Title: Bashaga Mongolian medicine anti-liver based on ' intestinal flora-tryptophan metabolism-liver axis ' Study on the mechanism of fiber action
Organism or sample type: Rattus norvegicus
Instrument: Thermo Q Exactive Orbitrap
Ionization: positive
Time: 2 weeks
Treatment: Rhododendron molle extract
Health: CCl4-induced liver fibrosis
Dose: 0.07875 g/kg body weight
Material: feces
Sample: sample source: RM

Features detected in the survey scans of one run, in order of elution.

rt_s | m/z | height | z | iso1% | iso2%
619 | 725.4838 | 4.6e5 | 2 | 83 | -
619 | 659.7683 | 4.6e5 | 3 | 137 | -
619 | 959.1235 | 4.4e5 | - | - | -
619 | 387.3101 | 4.3e5 | - | - | -
619 | 939.0870 | 4.3e5 | 2 | 123 | -
619 | 794.5021 | 3.6e5 | - | - | -
619 | 770.0118 | 3.5e5 | - | - | -
619 | 619.3804 | 3.5e5 | - | - | -
619 | 648.3959 | 3.5e5 | - | - | -
619 | 533.2932 | 3.2e5 | - | - | -
621 | 309.2423 | 2.4e6 | 1 | 23 | -
621 | 829.5227 | 1.2e6 | 2 | 50 | -
621 | 427.3032 | 1.2e6 | - | - | -
621 | 914.5964 | 9.3e5 | 2 | 92 | -
621 | 617.3942 | 6.4e5 | 3 | 86 | -
621 | 495.3436 | 4.5e5 | - | - | -
621 | 630.4182 | 4.1e5 | 3 | 148 | -
621 | 674.7775 | 3.8e5 | - | - | -
621 | 747.9983 | 3.8e5 | - | - | -
621 | 616.0766 | 3.3e5 | - | - | -
621 | 806.0337 | 3.1e5 | - | - | -
623 | 328.3209 | 2.6e6 | 1 | 18 | -
623 | 497.3603 | 2.2e6 | 1 | 34 | -
623 | 399.2718 | 2.1e6 | - | - | -
623 | 443.3146 | 1.9e6 | - | - | -
623 | 367.1892 | 1.9e6 | - | - | -
623 | 848.5566 | 1.7e6 | 2 | 95 | -
623 | 441.2998 | 1.7e6 | - | - | -
623 | 826.5435 | 1.6e6 | 2 | 84 | -
623 | 807.0085 | 1.3e6 | 1 | 49 | -
623 | 191.1067 | 1.2e6 | - | - | -
623 | 457.3673 | 1.1e6 | - | - | -
623 | 490.3089 | 1.1e6 | 2 | 60 | -
623 | 479.2771 | 1.1e6 | - | - | -
623 | 445.1201 | 1.1e6 | - | - | -
623 | 831.4992 | 1.0e6 | 2 | 93 | -
623 | 702.2129 | 9.3e5 | 1 | 54 | 58
623 | 165.9830 | 8.8e5 | - | - | -
623 | 853.5116 | 7.2e5 | 2 | 99 | -
623 | 895.0607 | 7.2e5 | 2 | 114 | -
623 | 129.0549 | 6.8e5 | - | - | -
623 | 805.5330 | 6.6e5 | - | - | -
623 | 369.1848 | 6.5e5 | - | - | -
623 | 897.5372 | 5.8e5 | 2 | 81 | -
623 | 919.5501 | 5.6e5 | - | - | -
623 | 140.9855 | 4.5e5 | - | - | -
623 | 602.7190 | 4.5e5 | - | - | -
623 | 145.9806 | 4.3e5 | - | - | -
623 | 243.2109 | 3.2e5 | - | - | -
623 | 689.4001 | 2.8e5 | - | - | -
623 | 130.1657 | 2.4e5 | - | - | -
625 | 784.9952 | 1.3e6 | - | - | -
625 | 851.5363 | 1.3e6 | 2 | 52 | -
625 | 110.5221 | 1.3e6 | - | - | -
625 | 553.4081 | 1.2e6 | 1 | 37 | -
625 | 809.4859 | 8.7e5 | - | - | -
625 | 115.9644 | 8.1e5 | - | - | -
625 | 876.0262 | 6.9e5 | 2 | 61 | -
625 | 562.5670 | 5.5e5 | - | - | -
625 | 142.9837 | 5.1e5 | - | - | -
625 | 788.4758 | 3.7e5 | - | - | -
625 | 111.0444 | 2.6e5 | - | - | -
627 | 455.3499 | 1.8e6 | - | - | -
627 | 100.5105 | 1.7e6 | - | - | -
627 | 350.2900 | 1.2e6 | - | - | -
627 | 415.3570 | 1.1e6 | - | - | -
627 | 453.3341 | 7.0e5 | - | - | -
627 | 324.2896 | 4.8e5 | - | - | -
629 | 314.3053 | 1.6e6 | - | - | -
629 | 358.2754 | 1.3e6 | - | - | -
629 | 355.2455 | 1.2e6 | - | - | -
629 | 121.0236 | 8.3e5 | - | - | -
629 | 398.2317 | 7.8e5 | - | - | -
629 | 133.5302 | 7.0e5 | - | - | -
632 | 782.5172 | 1.6e6 | 2 | 97 | -
632 | 760.5048 | 1.5e6 | 2 | 94 | -
632 | 465.3339 | 1.5e6 | - | - | -
632 | 829.0211 | 1.4e6 | - | - | -
632 | 140.9913 | 1.4e6 | - | - | -
632 | 451.3183 | 1.3e6 | - | - | -
632 | 132.0353 | 1.1e6 | - | - | -
632 | 140.9957 | 1.0e6 | - | - | -
632 | 109.5220 | 9.2e5 | - | - | -
632 | 809.9872 | 8.7e5 | - | - | -
632 | 108.5180 | 6.3e5 | - | - | -
632 | 485.3242 | 5.6e5 | - | - | -
632 | 133.0331 | 4.6e5 | - | - | -
632 | 155.9933 | 4.5e5 | - | - | -
632 | 153.9934 | 3.9e5 | - | - | -
634 | 407.3306 | 1.8e6 | - | - | -
634 | 804.5306 | 1.7e6 | 2 | 82 | -
634 | 429.3363 | 1.7e6 | - | - | -
634 | 762.9818 | 1.7e6 | 2 | 60 | -
634 | 807.5099 | 1.5e6 | - | - | -
634 | 785.4963 | 1.3e6 | 2 | 48 | -
634 | 738.4912 | 1.2e6 | 2 | 94 | -
634 | 740.9691 | 1.2e6 | 2 | 79 | -
634 | 718.9561 | 1.1e6 | 2 | 59 | -
634 | 787.4730 | 9.5e5 | 2 | 67 | -
634 | 196.0170 | 8.8e5 | - | - | -
634 | 336.2897 | 8.4e5 | - | - | -
634 | 716.4780 | 8.3e5 | 2 | 82 | -
634 | 226.0121 | 8.3e5 | - | - | -
634 | 765.4593 | 7.7e5 | - | - | -
634 | 431.3521 | 6.6e5 | - | - | -
634 | 694.4647 | 6.4e5 | 2 | 91 | -
634 | 721.4877 | 6.0e5 | - | - | -
634 | 696.9432 | 5.9e5 | - | - | -
634 | 128.9509 | 5.9e5 | - | - | -
634 | 699.4760 | 5.4e5 | 2 | 99 | -
634 | 728.5877 | 4.4e5 | - | - | -
634 | 552.4988 | 3.9e5 | - | - | -
634 | 131.1652 | 3.6e5 | - | - | -
636 | 409.3458 | 2.5e6 | 1 | 38 | -
636 | 425.3414 | 2.4e6 | - | - | -
636 | 427.3573 | 2.4e6 | - | - | -
636 | 143.9810 | 1.9e6 | - | - | -
636 | 200.2276 | 1.4e6 | - | - | -
636 | 111.5194 | 1.3e6 | - | - | -
636 | 443.3518 | 1.3e6 | - | - | -
636 | 158.9862 | 1.1e6 | - | - | -
636 | 677.4619 | 7.2e5 | 2 | 76 | -
636 | 679.9403 | 6.3e5 | - | - | -
636 | 165.9909 | 6.2e5 | - | - | -
636 | 743.4468 | 5.9e5 | 2 | 102 | -
636 | 200.2246 | 5.7e5 | - | - | -
636 | 178.9909 | 4.3e5 | - | - | -
636 | 702.4569 | 3.6e5 | - | - | -
636 | 203.9712 | 3.3e5 | - | - | -
636 | 117.9598 | 3.2e5 | - | - | -
636 | 101.5092 | 3.1e5 | - | - | -
636 | 167.9864 | 2.5e5 | - | - | -
638 | 411.3585 | 2.3e6 | - | - | -
638 | 205.0171 | 2.2e6 | - | - | -
638 | 397.3464 | 1.3e6 | - | - | -
638 | 163.9906 | 1.1e6 | - | - | -
638 | 381.3153 | 1.1e6 | - | - | -
638 | 413.3259 | 1.1e6 | - | - | -
638 | 600.4153 | 1.1e6 | - | - | -
638 | 390.3000 | 9.8e5 | - | - | -
638 | 540.5353 | 8.6e5 | - | - | -
638 | 354.3003 | 7.3e5 | - | - | -
638 | 179.9856 | 7.2e5 | - | - | -
638 | 576.8651 | 6.8e5 | - | - | -
638 | 721.4340 | 5.8e5 | 2 | 62 | -
638 | 152.9950 | 5.5e5 | - | - | -
638 | 573.4507 | 5.3e5 | - | - | -
638 | 111.9848 | 4.0e5 | - | - | -
638 | 221.0121 | 4.0e5 | - | - | -
638 | 100.9571 | 4.0e5 | - | - | -
638 | 441.2615 | 3.8e5 | - | - | -
638 | 147.0653 | 3.4e5 | - | - | -
638 | 484.2748 | 3.3e5 | - | - | -
640 | 372.3473 | 2.2e6 | - | - | -
640 | 469.3291 | 2.0e6 | - | - | -
640 | 655.4503 | 1.9e6 | 2 | 50 | -
640 | 554.8526 | 9.1e5 | - | - | -
640 | 378.3344 | 8.2e5 | - | - | -
640 | 765.9612 | 7.6e5 | - | - | -
640 | 657.9273 | 7.5e5 | 2 | 72 | -
640 | 201.9758 | 7.1e5 | - | - | -
640 | 497.3239 | 6.8e5 | - | - | -
640 | 130.1542 | 6.7e5 | - | - | -
640 | 684.5611 | 5.4e5 | - | - | -
640 | 352.1778 | 4.5e5 | - | - | -
640 | 201.2330 | 4.3e5 | - | - | -
640 | 672.4519 | 4.1e5 | - | - | -
642 | 409.3100 | 2.5e6 | 1 | 32 | -
642 | 186.9811 | 2.2e6 | - | - | -
642 | 109.0228 | 1.3e6 | - | - | -
642 | 635.9139 | 1.2e6 | 2 | 95 | -
642 | 223.9884 | 1.2e6 | - | - | -
642 | 552.3744 | 9.1e5 | 2 | 81 | -
642 | 427.3190 | 7.6e5 | - | - | -
642 | 457.3308 | 6.8e5 | - | - | -
642 | 142.9868 | 5.6e5 | - | - | -
642 | 153.0110 | 4.9e5 | - | - | -
642 | 517.2956 | 4.4e5 | - | - | -
642 | 228.0075 | 4.0e5 | - | - | -
642 | 182.0223 | 3.9e5 | - | - | -
642 | 235.1329 | 3.4e5 | - | - | -
642 | 188.9786 | 3.1e5 | - | - | -
644 | 613.9008 | 2.2e6 | 2 | 58 | -
644 | 311.2578 | 1.6e6 | - | - | -
644 | 200.2279 | 1.6e6 | - | - | -
644 | 122.0967 | 1.0e6 | - | - | -
644 | 530.3612 | 9.7e5 | 2 | 72 | -
644 | 532.8386 | 9.0e5 | 2 | 76 | -
644 | 616.3792 | 7.8e5 | - | - | -
644 | 130.1542 | 6.8e5 | - | - | -
644 | 161.0598 | 5.1e5 | - | - | -
647 | 305.2474 | 2.4e6 | - | - | -
647 | 405.3517 | 2.0e6 | - | - | -
647 | 391.3206 | 1.7e6 | - | - | -
647 | 217.1952 | 1.7e6 | - | - | -
647 | 120.0258 | 1.7e6 | - | - | -
647 | 550.3401 | 1.3e6 | 2 | 67 | -
647 | 510.8261 | 1.3e6 | 2 | 54 | -
647 | 504.8393 | 1.3e6 | - | - | -
647 | 536.8713 | 1.1e6 | 2 | 46 | -
647 | 954.6359 | 1.1e6 | 1 | 61 | -
647 | 399.3255 | 1.1e6 | - | - | -
647 | 476.2894 | 1.1e6 | - | - | -
647 | 915.5639 | 1.1e6 | 1 | 53 | -
647 | 594.3654 | 1.0e6 | 2 | 71 | -
647 | 114.0169 | 9.7e5 | - | - | -
647 | 508.3482 | 9.5e5 | - | - | -
647 | 572.3523 | 9.4e5 | 2 | 81 | -
647 | 558.8842 | 7.5e5 | - | - | -
647 | 357.2787 | 7.4e5 | - | - | -
647 | 959.5913 | 7.3e5 | - | - | -
647 | 640.5360 | 5.9e5 | - | - | -
647 | 182.0179 | 5.1e5 | - | - | -
647 | 389.2483 | 4.8e5 | - | - | -
647 | 143.9590 | 3.7e5 | - | - | -
647 | 580.8977 | 3.2e5 | - | - | -
649 | 910.6090 | 1.7e6 | 1 | 51 | -
649 | 333.2399 | 1.3e6 | - | - | -
649 | 437.2873 | 1.1e6 | - | - | -
649 | 488.8129 | 9.8e5 | - | - | -
649 | 533.8359 | 6.9e5 | - | - | -
649 | 555.8500 | 6.8e5 | 2 | 59 | -
649 | 548.5034 | 6.2e5 | - | - | -
649 | 419.3150 | 6.1e5 | - | - | -
649 | 201.2351 | 5.9e5 | - | - | -
649 | 185.0076 | 4.3e5 | - | - | -
651 | 866.5828 | 2.4e6 | 1 | 54 | -
651 | 394.3310 | 1.4e6 | - | - | -
651 | 145.9856 | 4.1e5 | - | - | -
653 | 481.3653 | 2.5e6 | - | - | -
653 | 827.5117 | 2.1e6 | 1 | 54 | -
653 | 871.5379 | 1.5e6 | 1 | 59 | -
653 | 492.8452 | 1.5e6 | 2 | 92 | -
653 | 381.2044 | 1.4e6 | - | - | -
653 | 514.8581 | 1.4e6 | 2 | 49 | -
653 | 431.3248 | 1.3e6 | - | - | -
653 | 495.3448 | 1.1e6 | - | - | -
653 | 784.4883 | 1.0e6 | - | - | -
653 | 447.3831 | 9.3e5 | - | - | -
653 | 546.8893 | 8.9e5 | - | - | -
653 | 504.8085 | 7.0e5 | - | - | -
653 | 141.9587 | 6.8e5 | - | - | -
653 | 761.4408 | 6.0e5 | - | - | -
653 | 699.5164 | 5.3e5 | - | - | -
653 | 485.3238 | 5.2e5 | - | - | -
653 | 596.5096 | 4.9e5 | - | - | -
653 | 805.4671 | 4.4e5 | - | - | -
655 | 112.5200 | 1.5e6 | - | - | -
655 | 528.3238 | 1.1e6 | 2 | 103 | -
655 | 455.3134 | 9.4e5 | - | - | -
657 | 189.1638 | 2.4e6 | - | - | -
657 | 457.3500 | 1.7e6 | 1 | 31 | -
657 | 409.2926 | 1.4e6 | - | - | -
657 | 203.1796 | 9.5e5 | - | - | -
657 | 755.4336 | 3.5e5 | - | - | -
657 | 147.1168 | 3.3e5 | - | - | -
659 | 783.4859 | 2.3e6 | - | - | -
659 | 357.3000 | 2.0e6 | - | - | -
659 | 519.3291 | 1.9e6 | - | - | -
659 | 339.2892 | 1.9e6 | - | - | -
659 | 419.3254 | 1.8e6 | 1 | 36 | -
659 | 989.6378 | 1.7e6 | 1 | 60 | -
659 | 470.8322 | 1.7e6 | 2 | 38 | -
659 | 527.3551 | 1.6e6 | - | - | -
659 | 217.1952 | 1.5e6 | - | - | -
659 | 475.3032 | 1.4e6 | - | - | -
659 | 339.1625 | 1.4e6 | - | - | -
659 | 961.5863 | 1.4e6 | 1 | 45 | -
659 | 263.2368 | 1.2e6 | - | - | -
659 | 138.9954 | 9.8e5 | - | - | -
659 | 473.3094 | 9.2e5 | - | - | -
659 | 470.3469 | 8.6e5 | - | - | -
659 | 193.1588 | 8.1e5 | - | - | -
659 | 175.1481 | 7.9e5 | - | - | -
659 | 495.3256 | 7.5e5 | - | - | -
659 | 711.4075 | 6.9e5 | - | - | -
659 | 663.4230 | 6.8e5 | - | - | -
659 | 514.3740 | 6.2e5 | - | - | -
659 | 570.5455 | 6.1e5 | - | - | -
659 | 667.3818 | 5.9e5 | - | - | -
659 | 623.3549 | 5.9e5 | - | - | -
659 | 391.2828 | 5.6e5 | - | - | -
659 | 494.5659 | 5.0e5 | - | - | -
659 | 634.4765 | 4.8e5 | - | - | -
659 | 427.3032 | 4.6e5 | - | - | -
659 | 557.4420 | 4.0e5 | - | - | -
659 | 442.3012 | 3.2e5 | - | - | -
661 | 479.8472 | 2.3e6 | 2 | 41 | -
661 | 535.3031 | 2.1e6 | 1 | 28 | -
661 | 873.5329 | 1.4e6 | - | - | -
661 | 407.2766 | 1.3e6 | - | - | -
661 | 917.5595 | 1.1e6 | 1 | 57 | -
661 | 543.3976 | 1.1e6 | - | - | -
661 | 554.3927 | 1.0e6 | - | - | -
661 | 439.3188 | 9.0e5 | 1 | 41 | -
661 | 448.8188 | 8.9e5 | 2 | 35 | -
661 | 513.3382 | 7.3e5 | - | - | -
661 | 631.4537 | 7.0e5 | - | - | -
661 | 201.2350 | 6.5e5 | - | - | -
661 | 445.1978 | 6.3e5 | - | - | -
661 | 427.2456 | 5.9e5 | - | - | -
661 | 683.4680 | 5.6e5 | - | - | -
661 | 824.5625 | 5.4e5 | - | - | -
661 | 333.2787 | 5.0e5 | - | - | -
661 | 565.4092 | 4.8e5 | - | - | -
661 | 629.4381 | 4.6e5 | - | - | -
661 | 665.4956 | 4.0e5 | - | - | -
661 | 441.3339 | 3.7e5 | - | - | -
661 | 532.4106 | 3.5e5 | - | - | -
664 | 459.8097 | 2.1e6 | 2 | 60 | -
664 | 521.3846 | 1.7e6 | - | - | -
664 | 484.3005 | 1.6e6 | 2 | 46 | -
664 | 481.3137 | 1.4e6 | - | - | -
664 | 462.2875 | 1.3e6 | 2 | 56 | -
664 | 504.3074 | 1.3e6 | - | - | -
664 | 399.3985 | 1.2e6 | 1 | 36 | -
664 | 479.3143 | 9.1e5 | - | - | -
664 | 829.5065 | 7.9e5 | 1 | 55 | -
664 | 445.3680 | 6.9e5 | - | - | -
664 | 315.2683 | 6.0e5 | - | - | -
664 | 111.0669 | 3.5e5 | - | - | -
664 | 424.3271 | 3.3e5 | - | - | -
664 | 186.2217 | 2.7e5 | - | - | -
666 | 499.3739 | 2.2e6 | - | - | -
666 | 506.3139 | 1.5e6 | 2 | 52 | -
666 | 369.2612 | 1.3e6 | - | - | -
666 | 231.2108 | 1.1e6 | - | - | -
666 | 364.3053 | 8.0e5 | - | - | -
666 | 479.2774 | 5.7e5 | - | - | -
666 | 228.2324 | 5.7e5 | - | - | -
666 | 331.2066 | 4.6e5 | - | - | -
666 | 249.2213 | 4.3e5 | - | - | -
668 | 386.3627 | 2.0e6 | - | - | -
668 | 383.3132 | 1.1e6 | - | - | -
668 | 319.2630 | 5.9e5 | - | - | -
668 | 590.5981 | 5.4e5 | - | - | -
668 | 395.3674 | 4.5e5 | - | - | -
668 | 419.3148 | 4.2e5 | - | - | -
668 | 517.2961 | 3.8e5 | - | - | -
670 | 477.3585 | 2.1e6 | 2 | 60 | -
670 | 425.2872 | 9.7e5 | - | - | -
670 | 785.4813 | 7.0e5 | - | - | -
670 | 133.5302 | 4.9e5 | - | - | -
670 | 470.2756 | 4.0e5 | - | - | -
670 | 214.2529 | 3.2e5 | - | - | -
670 | 658.4002 | 3.1e5 | - | - | -
672 | 461.3625 | 1.8e6 | - | - | -
672 | 457.8229 | 1.7e6 | - | - | -
672 | 892.6554 | 1.3e6 | - | - | -
672 | 455.8471 | 8.3e5 | - | - | -
672 | 429.2615 | 5.3e5 | - | - | -
674 | 848.6294 | 2.5e6 | 1 | 45 | -
674 | 637.4278 | 1.9e6 | 1 | 32 | -
674 | 575.4669 | 1.2e6 | 1 | 44 | -
674 | 435.8100 | 1.0e6 | 2 | 48 | -
674 | 533.3268 | 5.7e5 | - | - | -
674 | 367.3361 | 5.1e5 | - | - | -
674 | 412.2327 | 3.6e5 | - | - | -
674 | 182.0224 | 3.0e5 | - | - | -
676 | 425.3780 | 9.2e5 | - | - | -
676 | 421.3098 | 7.0e5 | - | - | -
676 | 415.3569 | 5.7e5 | - | - | -
678 | 549.3761 | 1.9e6 | 1 | 33 | -
678 | 593.4019 | 1.5e6 | 1 | 30 | -
678 | 326.3053 | 1.2e6 | - | - | -
678 | 587.3802 | 8.8e5 | - | - | -
678 | 443.3881 | 6.9e5 | - | - | -
678 | 465.3705 | 5.2e5 | - | - | -
678 | 584.4217 | 4.7e5 | - | - | -
678 | 357.2786 | 4.2e5 | - | - | -
678 | 513.3555 | 3.6e5 | - | - | -
678 | 142.9868 | 3.2e5 | - | - | -
678 | 389.2483 | 3.1e5 | - | - | -
678 | 498.2701 | 3.1e5 | - | - | -
678 | 248.1493 | 2.3e5 | - | - | -
681 | 562.3872 | 1.9e6 | - | - | -
681 | 564.8651 | 1.5e6 | - | - | -
681 | 505.3502 | 1.1e6 | - | - | -
681 | 165.0912 | 1.1e6 | - | - | -
681 | 431.3520 | 1.0e6 | 1 | 38 | -
681 | 500.3945 | 1.0e6 | 1 | 38 | -
681 | 461.3241 | 8.5e5 | - | - | -
681 | 417.2974 | 7.7e5 | - | - | -
681 | 456.3681 | 6.6e5 | - | - | -
681 | 307.2631 | 6.4e5 | - | - | -
681 | 698.5204 | 5.5e5 | - | - | -
681 | 412.3421 | 4.9e5 | - | - | -
681 | 139.0503 | 3.0e5 | - | - | -
683 | 540.3742 | 2.5e6 | 2 | 44 | -
683 | 377.2291 | 1.9e6 | - | - | -
683 | 520.8390 | 1.9e6 | - | - | -
683 | 399.2109 | 1.9e6 | - | - | -
683 | 721.5054 | 1.3e6 | - | - | -
683 | 401.3416 | 1.0e6 | - | - | -
683 | 574.5400 | 3.7e5 | - | - | -
683 | 123.1171 | 3.1e5 | - | - | -
683 | 941.7056 | 2.4e5 | - | - | -
683 | 339.3451 | 2.2e5 | - | - | -
685 | 281.2474 | 2.2e6 | - | - | -
685 | 518.3610 | 1.7e6 | - | - | -
